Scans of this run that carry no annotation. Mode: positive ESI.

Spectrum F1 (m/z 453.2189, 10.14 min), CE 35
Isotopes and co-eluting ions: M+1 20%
210.092 (6); 227.087 (100); 228.138 (32); 435.442 (7)

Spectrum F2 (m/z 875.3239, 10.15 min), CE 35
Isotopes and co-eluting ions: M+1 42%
305.086 (31); 306.214 (9); 335.183 (43); 336.144 (21); 353.292 (5); 839.358 (38); 840.341 (58); 857.301 (59); 858.387 (100)

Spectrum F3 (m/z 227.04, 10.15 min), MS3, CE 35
110.028 (6); 137.932 (7); 156.061 (6); 180.009 (11); 209.021 (31); 210.111 (100)

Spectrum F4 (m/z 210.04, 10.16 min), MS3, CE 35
109.962 (12); 164.040 (50); 191.981 (100)

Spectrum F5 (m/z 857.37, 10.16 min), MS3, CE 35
271.124 (5); 305.230 (53); 335.325 (100); 371.251 (7); 461.210 (5); 497.550 (4); 533.390 (7); 695.231 (8); 791.327 (4); 821.310 (8); 839.373 (60)

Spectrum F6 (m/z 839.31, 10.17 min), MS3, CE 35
305.056 (31); 305.781 (4); 335.233 (100); 353.017 (14); 487.498 (8); 497.435 (10); 515.364 (18); 677.443 (30); 820.897 (23); 821.521 (11)

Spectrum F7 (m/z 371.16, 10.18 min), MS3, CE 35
227.004 (6); 305.217 (100); 335.268 (71); 353.122 (73)

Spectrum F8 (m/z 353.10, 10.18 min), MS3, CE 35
305.204 (34); 317.169 (6); 335.173 (100)

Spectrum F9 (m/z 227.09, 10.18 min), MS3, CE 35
109.954 (6); 138.005 (10); 156.063 (7); 180.051 (6); 209.264 (30); 210.169 (100)

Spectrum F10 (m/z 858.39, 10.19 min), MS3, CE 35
305.254 (100); 306.233 (7); 335.112 (56); 336.196 (58); 515.244 (8); 630.261 (7); 696.462 (10); 840.378 (80)

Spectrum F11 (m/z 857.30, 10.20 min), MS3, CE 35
287.432 (4); 305.196 (54); 335.208 (100); 353.333 (5); 514.923 (5); 533.227 (4); 695.325 (17); 791.289 (4); 821.454 (7); 839.285 (80)

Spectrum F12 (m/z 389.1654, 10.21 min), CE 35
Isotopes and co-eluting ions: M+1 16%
227.174 (6); 305.215 (51); 335.262 (52); 353.208 (62); 371.150 (100)

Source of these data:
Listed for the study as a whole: food metagenome, blank sample
Instrument: LTQ-FT (Thermo Fisher Scientific)
This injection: organism: food metagenome; food: Pork sausage Vienna
Data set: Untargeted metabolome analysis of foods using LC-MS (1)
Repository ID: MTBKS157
